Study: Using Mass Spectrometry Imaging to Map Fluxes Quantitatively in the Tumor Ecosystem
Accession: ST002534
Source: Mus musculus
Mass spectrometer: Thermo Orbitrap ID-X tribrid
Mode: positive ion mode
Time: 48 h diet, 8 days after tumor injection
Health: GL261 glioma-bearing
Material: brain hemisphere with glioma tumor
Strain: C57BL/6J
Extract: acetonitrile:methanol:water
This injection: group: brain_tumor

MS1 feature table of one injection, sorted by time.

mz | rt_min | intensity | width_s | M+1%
260.053 | 6.93 | 8.1e3 | 7 | -
126.022 | 6.93 | 7.3e3 | 24 | -
74.096 | 6.93 | 7.1e3 | 22 | -
163.133 | 6.93 | 5.9e3 | 20 | -
97.076 | 6.93 | 5.8e3 | 22 | -
160.073 | 6.93 | 5.5e3 | 9 | -
151.061 | 6.93 | 5.3e3 | 50 | -
360.150 | 6.93 | 4.9e3 | 13 | -
174.087 | 6.93 | 4.2e3 | 16 | -
113.071 | 6.96 | 8.0e4 | 9 | -
157.011 | 6.96 | 6.2e4 | 9 | -
70.065 | 6.96 | 4.6e4 | 5 | -
582.061 | 6.96 | 3.6e4 | 9 | -
136.062 | 6.96 | 2.9e4 | 13 | -
284.053 | 6.96 | 2.8e4 | 11 | -
241.049 | 6.96 | 1.6e4 | 11 | -
135.029 | 6.96 | 1.3e4 | 9 | -
262.103 | 6.96 | 1.2e4 | 20 | -
133.097 | 6.96 | 1.1e4 | 9 | -
204.083 | 6.96 | 1.0e4 | 11 | -
132.102 | 6.96 | 9.6e3 | 7 | -
177.100 | 6.96 | 8.1e3 | 7 | -
178.993 | 6.96 | 7.8e3 | 7 | -
302.063 | 6.96 | 7.8e3 | 5 | -
158.092 | 6.96 | 7.6e3 | 5 | -
152.055 | 6.96 | 7.6e3 | 7 | -
123.080 | 6.96 | 5.8e3 | 38 | -
625.116 | 6.99 | 2.8e4 | 11 | 20
80.049 | 6.99 | 2.1e4 | 11 | -
138.055 | 6.99 | 1.6e4 | 7 | -
783.185 | 6.99 | 8.6e3 | 7 | -
652.052 | 6.99 | 6.5e3 | 7 | -
75.010 | 6.99 | 3.1e3 | 15 | -
156.076 | 7.02 | 6.0e4 | 24 | -
630.071 | 7.02 | 4.9e4 | 9 | 14
67.565 | 7.02 | 2.2e4 | 11 | -
405.010 | 7.02 | 1.8e4 | 11 | -
349.046 | 7.02 | 1.8e4 | 9 | -
166.086 | 7.02 | 1.6e4 | 11 | -
259.129 | 7.02 | 1.3e4 | 9 | -
102.055 | 7.02 | 9.4e3 | 7 | -
532.121 | 7.02 | 8.1e3 | 7 | -
226.180 | 7.02 | 7.4e3 | 13 | -
482.198 | 7.02 | 7.2e3 | 11 | -
572.068 | 7.02 | 4.8e3 | 7 | -
371.036 | 7.05 | 3.8e4 | 9 | -
130.159 | 7.05 | 2.3e4 | 81 | -
212.043 | 7.05 | 1.9e4 | 9 | -
336.140 | 7.05 | 1.6e4 | 9 | -
218.114 | 7.05 | 1.3e4 | 9 | -
168.065 | 7.05 | 1.3e4 | 16 | -
148.080 | 7.05 | 1.2e4 | 11 | -
114.091 | 7.05 | 1.1e4 | 31 | -
420.163 | 7.05 | 7.0e3 | 11 | -
138.043 | 7.05 | 6.8e3 | 7 | -
319.063 | 7.05 | 6.3e3 | 7 | -
195.123 | 7.05 | 4.2e3 | 129 | -
173.081 | 7.05 | 3.3e3 | 26 | -
142.025 | 7.08 | 6.5e4 | 7 | -
706.066 | 7.08 | 5.3e4 | 7 | -
186.076 | 7.08 | 4.8e4 | 11 | -
615.155 | 7.08 | 4.1e4 | 9 | 24
138.055 | 7.08 | 3.7e4 | 7 | -
749.108 | 7.08 | 2.4e4 | 9 | -
235.092 | 7.08 | 2.0e4 | 9 | -
138.091 | 7.08 | 1.7e4 | 27 | -
93.045 | 7.08 | 1.7e4 | 13 | -
314.108 | 7.08 | 1.6e4 | 9 | -
217.082 | 7.08 | 1.5e4 | 9 | -
233.067 | 7.08 | 1.3e4 | 11 | -
95.060 | 7.08 | 1.3e4 | 22 | -
96.044 | 7.08 | 9.4e3 | 13 | -
186.073 | 7.08 | 7.9e3 | 11 | -
245.042 | 7.08 | 7.2e3 | 11 | -
132.056 | 7.08 | 6.7e3 | 36 | -
150.055 | 7.08 | 6.7e3 | 48 | -
171.149 | 7.08 | 5.2e3 | 67 | -
154.123 | 7.08 | 4.6e3 | 24 | -
202.228 | 7.08 | 4.5e3 | 87 | -
92.032 | 7.08 | 4.3e3 | 22 | -
119.035 | 7.08 | 4.1e3 | 9 | -
270.100 | 7.08 | 4.1e3 | 9 | -
228.195 | 7.08 | 3.5e3 | 16 | -
762.600 | 7.08 | 3.2e3 | 11 | -
136.062 | 7.11 | 3.4e4 | 7 | -
379.936 | 7.11 | 3.3e4 | 20 | -
121.966 | 7.11 | 1.5e4 | 15 | -
175.082 | 7.11 | 1.5e4 | 7 | -
203.085 | 7.11 | 1.2e4 | 18 | -
126.055 | 7.11 | 8.7e3 | 9 | -
123.100 | 7.11 | 7.3e3 | 65 | -
88.076 | 7.11 | 5.6e3 | 16 | -
118.123 | 7.11 | 4.5e3 | 62 | -
137.045 | 7.14 | 5.4e4 | 16 | -
223.119 | 7.14 | 2.8e4 | 9 | -
241.126 | 7.14 | 1.3e4 | 13 | -
224.103 | 7.14 | 1.2e4 | 9 | -
120.966 | 7.14 | 8.2e3 | 7 | -
123.964 | 7.14 | 6.6e3 | 9 | -
116.011 | 7.14 | 6.5e3 | 7 | -
103.956 | 7.14 | 6.1e3 | 18 | -
261.985 | 7.14 | 6.1e3 | 15 | -
600.922 | 7.14 | 5.8e3 | 13 | -
438.842 | 7.14 | 5.5e3 | 11 | -
133.063 | 7.14 | 5.2e3 | 27 | -
160.097 | 7.14 | 5.0e3 | 29 | -
392.915 | 7.14 | 4.4e3 | 7 | -
620.018 | 7.14 | 4.0e3 | 9 | -
459.903 | 7.17 | 5.9e4 | 13 | -
88.111 | 7.17 | 4.3e4 | 9 | -
416.861 | 7.17 | 3.4e4 | 13 | -
424.065 | 7.17 | 3.3e4 | 9 | -
502.945 | 7.17 | 3.1e4 | 13 | -
79.041 | 7.17 | 2.9e4 | 24 | -
164.008 | 7.17 | 2.9e4 | 20 | -
283.040 | 7.17 | 2.7e4 | 5 | -
110.070 | 7.17 | 2.3e4 | 15 | -
232.125 | 7.17 | 1.9e4 | 7 | -
337.980 | 7.17 | 1.5e4 | 7 | -
240.003 | 7.17 | 1.4e4 | 9 | -
435.957 | 7.17 | 1.1e4 | 7 | -
196.961 | 7.17 | 1.0e4 | 7 | -
381.022 | 7.17 | 1.0e4 | 7 | -
478.999 | 7.17 | 7.9e3 | 7 | -
557.880 | 7.17 | 7.5e3 | 11 | -
599.836 | 7.17 | 5.6e3 | 15 | -
481.884 | 7.17 | 5.5e3 | 15 | -
655.856 | 7.17 | 5.4e3 | 9 | -
164.006 | 7.17 | 5.2e3 | 16 | -
643.964 | 7.17 | 4.4e3 | 9 | -
765.010 | 7.17 | 4.4e3 | 7 | -
514.838 | 7.17 | 4.3e3 | 11 | -
336.888 | 7.17 | 4.1e3 | 15 | -
143.028 | 7.17 | 3.4e3 | 13 | -
78.009 | 7.17 | 3.2e3 | 11 | -
136.062 | 7.20 | 5.5e4 | 15 | -
336.894 | 7.20 | 3.3e4 | 18 | -
81.044 | 7.20 | 2.9e4 | 45 | -
710.075 | 7.20 | 2.2e4 | 11 | -
215.103 | 7.20 | 2.1e4 | 13 | -
121.966 | 7.20 | 1.4e4 | 34 | -
526.014 | 7.20 | 9.3e3 | 9 | -
545.987 | 7.20 | 8.5e3 | 9 | -
107.008 | 7.20 | 6.9e3 | 9 | -
667.033 | 7.20 | 6.6e3 | 7 | -
232.125 | 7.23 | 2.5e4 | 5 | -
247.129 | 7.23 | 2.3e4 | 9 | -
855.066 | 7.23 | 1.5e4 | 9 | -
639.125 | 7.23 | 1.5e4 | 16 | -
198.076 | 7.23 | 9.6e3 | 11 | -
384.150 | 7.23 | 9.5e3 | 15 | -
282.118 | 7.23 | 7.8e3 | 13 | -
100.076 | 7.23 | 5.2e3 | 22 | -
620.100 | 7.23 | 4.0e3 | 11 | -
450.008 | 7.23 | 4.0e3 | 7 | -
112.051 | 7.26 | 6.7e4 | 7 | -
335.074 | 7.26 | 6.0e4 | 9 | 8
116.143 | 7.26 | 3.9e4 | 46 | -
450.019 | 7.26 | 2.9e4 | 13 | -
105.045 | 7.26 | 2.2e4 | 120 | -
121.086 | 7.26 | 1.1e4 | 41 | -
112.049 | 7.26 | 1.0e4 | 18 | -
567.970 | 7.26 | 9.9e3 | 13 | -
74.096 | 7.26 | 7.2e3 | 24 | -
89.115 | 7.26 | 6.3e3 | 22 | -
199.180 | 7.26 | 6.2e3 | 51 | -
591.037 | 7.26 | 6.0e3 | 11 | -
476.093 | 7.26 | 5.6e3 | 11 | -
488.003 | 7.26 | 5.1e3 | 11 | -
745.913 | 7.26 | 5.1e3 | 11 | -
506.014 | 7.26 | 4.7e3 | 9 | -
654.770 | 7.26 | 4.3e3 | 13 | -
317.990 | 7.26 | 4.1e3 | 18 | -
372.045 | 7.26 | 3.9e3 | 11 | -
74.060 | 7.26 | 3.1e3 | 11 | -
114.066 | 7.29 | 6.5e4 | 89 | -
198.095 | 7.29 | 1.9e4 | 11 | -
308.085 | 7.29 | 1.6e4 | 29 | 23
120.066 | 7.29 | 1.4e4 | 7 | -
465.078 | 7.29 | 1.2e4 | 13 | -
145.134 | 7.29 | 1.1e4 | 16 | -
102.055 | 7.29 | 1.0e4 | 9 | -
152.071 | 7.29 | 9.2e3 | 13 | -
396.861 | 7.29 | 6.6e3 | 24 | -
248.088 | 7.29 | 6.0e3 | 11 | -
91.054 | 7.29 | 5.4e3 | 26 | -
179.048 | 7.29 | 5.2e3 | 36 | -
221.077 | 7.29 | 5.1e3 | 11 | -
294.082 | 7.29 | 4.8e3 | 13 | -
246.156 | 7.29 | 4.5e3 | 15 | -
205.080 | 7.29 | 4.3e3 | 7 | -
110.060 | 7.29 | 3.2e3 | 37 | -
299.970 | 7.32 | 2.6e4 | 24 | -
422.979 | 7.32 | 1.3e4 | 20 | -
401.918 | 7.32 | 1.1e4 | 13 | -
186.078 | 7.32 | 8.8e3 | 36 | -
358.876 | 7.32 | 8.6e3 | 11 | -
279.047 | 7.32 | 8.3e3 | 7 | -
324.053 | 7.32 | 8.3e3 | 15 | 30
439.903 | 7.32 | 7.0e3 | 11 | -
180.087 | 7.32 | 4.7e3 | 9 | -
218.150 | 7.32 | 3.9e3 | 7 | -
357.056 | 7.32 | 3.8e3 | 7 | -
198.097 | 7.35 | 7.9e4 | 7 | -
88.111 | 7.35 | 4.9e4 | 9 | -
130.048 | 7.35 | 4.6e4 | 7 | -
308.086 | 7.35 | 3.6e4 | 11 | 10
203.050 | 7.35 | 2.4e4 | 9 | -
146.119 | 7.35 | 2.0e4 | 13 | -
233.109 | 7.35 | 1.7e4 | 7 | -
148.059 | 7.35 | 1.6e4 | 15 | -
256.928 | 7.35 | 1.6e4 | 11 | -
731.606 | 7.35 | 1.3e4 | 18 | 40
205.082 | 7.35 | 1.2e4 | 5 | -
760.585 | 7.35 | 1.2e4 | 18 | 59
338.070 | 7.35 | 1.2e4 | 9 | -
351.041 | 7.35 | 9.5e3 | 7 | -
134.045 | 7.35 | 9.3e3 | 13 | -
316.894 | 7.35 | 8.7e3 | 11 | -
176.961 | 7.35 | 8.3e3 | 27 | -
116.071 | 7.35 | 7.7e3 | 47 | -
103.075 | 7.35 | 7.4e3 | 24 | -
343.012 | 7.35 | 6.0e3 | 15 | -
125.000 | 7.35 | 5.7e3 | 22 | -
788.616 | 7.35 | 4.9e3 | 18 | -
332.331 | 7.35 | 2.9e3 | 22 | -
171.113 | 7.38 | 5.5e4 | 118 | -
98.984 | 7.38 | 4.4e4 | 11 | -
184.070 | 7.38 | 3.9e4 | 13 | -
216.087 | 7.38 | 3.4e4 | 11 | -
87.043 | 7.38 | 2.8e4 | 15 | 12
734.569 | 7.38 | 2.3e4 | 13 | 40
402.056 | 7.38 | 2.0e4 | 7 | -
120.066 | 7.38 | 1.6e4 | 13 | -
190.107 | 7.38 | 1.6e4 | 46 | -
124.087 | 7.38 | 1.4e4 | 13 | -
261.037 | 7.38 | 1.4e4 | 9 | -
95.060 | 7.38 | 1.3e4 | 11 | -
133.080 | 7.38 | 1.3e4 | 17 | -
422.123 | 7.38 | 1.2e4 | 7 | -
204.056 | 7.38 | 1.1e4 | 9 | -
220.004 | 7.38 | 1.0e4 | 15 | -
145.049 | 7.38 | 9.6e3 | 7 | -
278.910 | 7.38 | 9.4e3 | 9 | -
179.049 | 7.38 | 8.8e3 | 9 | -
281.030 | 7.38 | 8.6e3 | 7 | -
247.042 | 7.38 | 8.5e3 | 11 | -
360.996 | 7.38 | 8.2e3 | 7 | -
152.070 | 7.38 | 8.1e3 | 7 | -
424.038 | 7.38 | 8.0e3 | 7 | -
148.080 | 7.38 | 8.0e3 | 18 | -
106.086 | 7.38 | 7.9e3 | 13 | -
321.952 | 7.38 | 7.6e3 | 19 | -
219.026 | 7.38 | 6.7e3 | 9 | -
101.071 | 7.38 | 6.1e3 | 16 | -
225.016 | 7.38 | 5.5e3 | 7 | -
72.081 | 7.38 | 5.1e3 | 20 | -
100.112 | 7.38 | 3.9e3 | 62 | -
162.076 | 7.38 | 3.8e3 | 20 | -
189.123 | 7.38 | 3.6e3 | 26 | -
353.114 | 7.38 | 3.3e3 | 18 | -
112.076 | 7.38 | 3.2e3 | 28 | -
98.060 | 7.38 | 2.8e3 | 17 | -
195.088 | 7.38 | 2.7e3 | 16 | -
283.019 | 7.41 | 5.9e4 | 9 | -
383.116 | 7.41 | 5.1e4 | 11 | 13
262.051 | 7.41 | 4.8e4 | 32 | 7
243.026 | 7.41 | 2.8e4 | 11 | -
102.055 | 7.41 | 1.5e4 | 11 | -
146.115 | 7.41 | 8.8e3 | 15 | -
207.005 | 7.41 | 8.2e3 | 7 | -
262.151 | 7.41 | 6.5e3 | 7 | -
188.176 | 7.41 | 6.0e3 | 19 | -
319.064 | 7.41 | 5.3e3 | 19 | -
349.074 | 7.41 | 4.3e3 | 9 | -
476.161 | 7.41 | 3.7e3 | 17 | -
109.028 | 7.44 | 3.2e4 | 9 | -
562.155 | 7.44 | 2.6e4 | 11 | 21
277.053 | 7.44 | 1.4e4 | 11 | -
389.132 | 7.44 | 1.2e4 | 11 | -
109.027 | 7.44 | 8.7e3 | 9 | -
481.116 | 7.44 | 8.3e3 | 15 | -
106.051 | 7.44 | 7.4e3 | 20 | -
283.014 | 7.44 | 6.8e3 | 9 | -
262.046 | 7.44 | 6.4e3 | 34 | -
132.066 | 7.44 | 4.7e3 | 83 | -
151.096 | 7.44 | 3.8e3 | 96 | -
191.066 | 7.47 | 1.5e4 | 8 | -
285.121 | 7.47 | 1.1e4 | 15 | -
588.087 | 7.47 | 8.6e3 | 9 | -
106.086 | 7.47 | 7.4e3 | 8 | -
230.186 | 7.47 | 7.4e3 | 13 | -
86.096 | 7.47 | 7.2e3 | 19 | -
132.102 | 7.47 | 6.5e3 | 18 | -
142.948 | 7.47 | 6.2e3 | 15 | -
159.113 | 7.47 | 4.8e3 | 17 | -
346.041 | 7.51 | 3.0e4 | 9 | -
95.060 | 7.51 | 1.3e4 | 13 | -
124.087 | 7.51 | 1.3e4 | 13 | -
469.050 | 7.51 | 1.0e4 | 8 | -
507.034 | 7.51 | 6.4e3 | 8 | -
203.139 | 7.51 | 4.7e3 | 75 | -
316.904 | 7.51 | 4.0e3 | 22 | -
631.150 | 7.54 | 2.0e4 | 10 | -
138.091 | 7.54 | 1.5e4 | 15 | -
93.045 | 7.54 | 1.4e4 | 19 | -
145.134 | 7.54 | 1.4e4 | 15 | -
250.093 | 7.54 | 1.1e4 | 15 | -
304.162 | 7.54 | 1.0e4 | 11 | -
399.136 | 7.54 | 9.9e3 | 8 | -
262.140 | 7.54 | 8.6e3 | 15 | -
298.097 | 7.54 | 7.0e3 | 17 | -
89.060 | 7.54 | 6.6e3 | 51 | -
223.070 | 7.54 | 6.5e3 | 10 | -
142.948 | 7.54 | 6.1e3 | 21 | -
300.892 | 7.54 | 5.6e3 | 17 | -
132.056 | 7.54 | 5.5e3 | 19 | -
330.073 | 7.54 | 5.4e3 | 10 | -
138.066 | 7.54 | 3.5e3 | 17 | -
275.037 | 7.54 | 2.8e3 | 10 | -
219.005 | 7.57 | 2.5e4 | 12 | -
273.037 | 7.57 | 1.6e4 | 10 | -
313.030 | 7.57 | 1.4e4 | 12 | -
88.021 | 7.57 | 1.0e4 | 12 | -
220.925 | 7.57 | 7.9e3 | 15 | -
131.118 | 7.57 | 6.5e3 | 32 | -
376.971 | 7.57 | 5.9e3 | 10 | -
300.976 | 7.57 | 5.0e3 | 8 | -
113.107 | 7.57 | 4.6e3 | 46 | -
814.058 | 7.57 | 4.2e3 | 12 | -
142.086 | 7.57 | 3.8e3 | 35 | -
126.091 | 7.57 | 2.8e3 | 29 | -
233.146 | 7.60 | 7.5e4 | 8 | -
278.994 | 7.60 | 5.4e4 | 13 | -
245.057 | 7.60 | 3.8e4 | 12 | -
170.092 | 7.60 | 3.6e4 | 59 | -
223.071 | 7.60 | 3.1e4 | 10 | -
280.990 | 7.60 | 2.3e4 | 13 | -
144.100 | 7.60 | 2.3e4 | 8 | -
80.049 | 7.60 | 2.2e4 | 39 | -
303.048 | 7.60 | 2.0e4 | 10 | -
84.081 | 7.60 | 2.0e4 | 10 | -
134.027 | 7.60 | 1.3e4 | 12 | -
114.091 | 7.60 | 1.0e4 | 19 | -
237.016 | 7.60 | 7.0e3 | 8 | -
100.076 | 7.60 | 6.3e3 | 21 | -
72.081 | 7.60 | 6.2e3 | 17 | -
340.028 | 7.60 | 5.4e3 | 15 | -
109.076 | 7.60 | 4.9e3 | 21 | -
173.081 | 7.60 | 2.8e3 | 29 | -
81.045 | 7.63 | 7.9e4 | 21 | 5
276.155 | 7.63 | 3.1e4 | 12 | -
343.040 | 7.63 | 6.3e3 | 8 | -
123.080 | 7.63 | 5.7e3 | 27 | -
235.004 | 7.63 | 4.8e3 | 8 | -
147.113 | 7.63 | 3.6e3 | 12 | -
245.027 | 7.67 | 4.8e4 | 10 | -
589.045 | 7.67 | 4.0e4 | 12 | 20
567.063 | 7.67 | 2.7e4 | 10 | -
268.104 | 7.67 | 2.3e4 | 67 | -
422.036 | 7.67 | 2.1e4 | 13 | -
92.036 | 7.67 | 2.0e4 | 15 | -
240.071 | 7.67 | 1.6e4 | 8 | -
233.144 | 7.67 | 9.1e3 | 13 | -
97.028 | 7.67 | 9.1e3 | 6 | -
611.027 | 7.67 | 8.6e3 | 8 | -
219.134 | 7.67 | 7.8e3 | 10 | -
261.001 | 7.67 | 7.7e3 | 8 | -
106.086 | 7.67 | 7.3e3 | 25 | -
502.986 | 7.67 | 6.8e3 | 8 | -
115.087 | 7.67 | 6.3e3 | 31 | -
89.115 | 7.67 | 5.7e3 | 19 | -
133.063 | 7.67 | 4.9e3 | 33 | -
307.033 | 7.67 | 4.6e3 | 10 | -
291.130 | 7.70 | 7.8e4 | 10 | 11
212.092 | 7.70 | 6.8e4 | 8 | -
158.154 | 7.70 | 2.7e4 | 46 | -
190.107 | 7.70 | 1.5e4 | 15 | -
121.086 | 7.70 | 1.0e4 | 27 | -
198.027 | 7.70 | 9.4e3 | 8 | -
618.199 | 7.70 | 7.7e3 | 12 | -
88.076 | 7.70 | 7.2e3 | 19 | -
618.073 | 7.70 | 4.9e3 | 27 | -
240.142 | 7.70 | 4.2e3 | 89 | -
131.162 | 7.70 | 2.9e3 | 17 | -
727.123 | 7.73 | 7.0e4 | 10 | 31
427.095 | 7.73 | 3.6e4 | 15 | 13
749.105 | 7.73 | 2.0e4 | 8 | -
153.041 | 7.73 | 9.0e3 | 10 | -
540.029 | 7.73 | 8.2e3 | 10 | -
132.102 | 7.73 | 7.3e3 | 15 | -
505.085 | 7.73 | 5.8e3 | 10 | -
522.009 | 7.73 | 5.7e3 | 12 | -
106.052 | 7.73 | 5.7e3 | 32 | -
107.060 | 7.73 | 5.5e3 | 25 | -
562.011 | 7.73 | 4.9e3 | 10 | -
483.015 | 7.73 | 4.8e3 | 17 | -
74.060 | 7.73 | 4.6e3 | 27 | -
290.146 | 7.73 | 4.2e3 | 28 | -
270.148 | 7.73 | 4.0e3 | 35 | -
